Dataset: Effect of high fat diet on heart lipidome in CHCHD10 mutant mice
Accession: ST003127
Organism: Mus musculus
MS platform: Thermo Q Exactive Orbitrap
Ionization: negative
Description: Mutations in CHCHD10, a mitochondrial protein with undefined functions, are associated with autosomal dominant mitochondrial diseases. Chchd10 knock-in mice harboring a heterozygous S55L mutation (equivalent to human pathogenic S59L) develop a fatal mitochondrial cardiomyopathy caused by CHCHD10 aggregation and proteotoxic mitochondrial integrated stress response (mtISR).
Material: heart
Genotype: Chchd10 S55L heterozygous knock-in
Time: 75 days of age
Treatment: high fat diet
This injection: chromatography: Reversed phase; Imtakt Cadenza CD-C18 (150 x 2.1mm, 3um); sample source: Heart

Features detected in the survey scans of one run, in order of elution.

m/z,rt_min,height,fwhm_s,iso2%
413.143,2.00,2.5e5,6,-
499.052,2.00,2.4e5,3,-
421.994,2.00,2.3e5,7,-
452.083,2.00,2.0e5,7,-
330.070,2.00,2.0e5,7,-
569.907,2.00,1.9e5,5,-
362.908,2.00,1.9e5,7,-
491.980,2.00,1.9e5,5,-
451.947,2.00,1.9e5,6,-
456.004,2.00,1.8e5,5,-
505.974,2.00,1.8e5,5,-
435.972,2.00,1.8e5,5,-
576.961,2.00,1.8e5,5,-
650.974,2.00,1.7e5,5,-
252.055,2.00,1.6e5,10,-
376.994,2.00,1.6e5,7,-
482.059,2.00,1.6e5,5,-
384.037,2.00,1.5e5,7,-
251.018,2.00,1.4e5,6,-
504.087,2.00,1.4e5,6,-
337.054,2.00,1.2e5,8,-
219.979,2.00,1.2e5,9,-
480.870,2.00,1.2e5,6,-
565.977,2.00,1.1e5,5,-
314.097,2.00,9.6e4,9,-
444.873,2.00,6.6e4,6,-
410.988,2.00,5.1e4,10,-
389.132,2.02,4.1e5,8,-
243.966,2.02,3.4e5,8,-
225.062,2.02,3.1e5,10,-
535.155,2.02,2.9e5,7,-
348.105,2.02,2.5e5,6,-
365.051,2.02,2.3e5,8,-
398.143,2.02,2.2e5,7,-
514.005,2.02,2.1e5,6,-
573.111,2.02,2.0e5,6,-
434.996,2.02,2.0e5,7,-
582.273,2.02,2.0e5,6,-
228.064,2.02,1.9e5,15,-
283.069,2.02,1.8e5,8,-
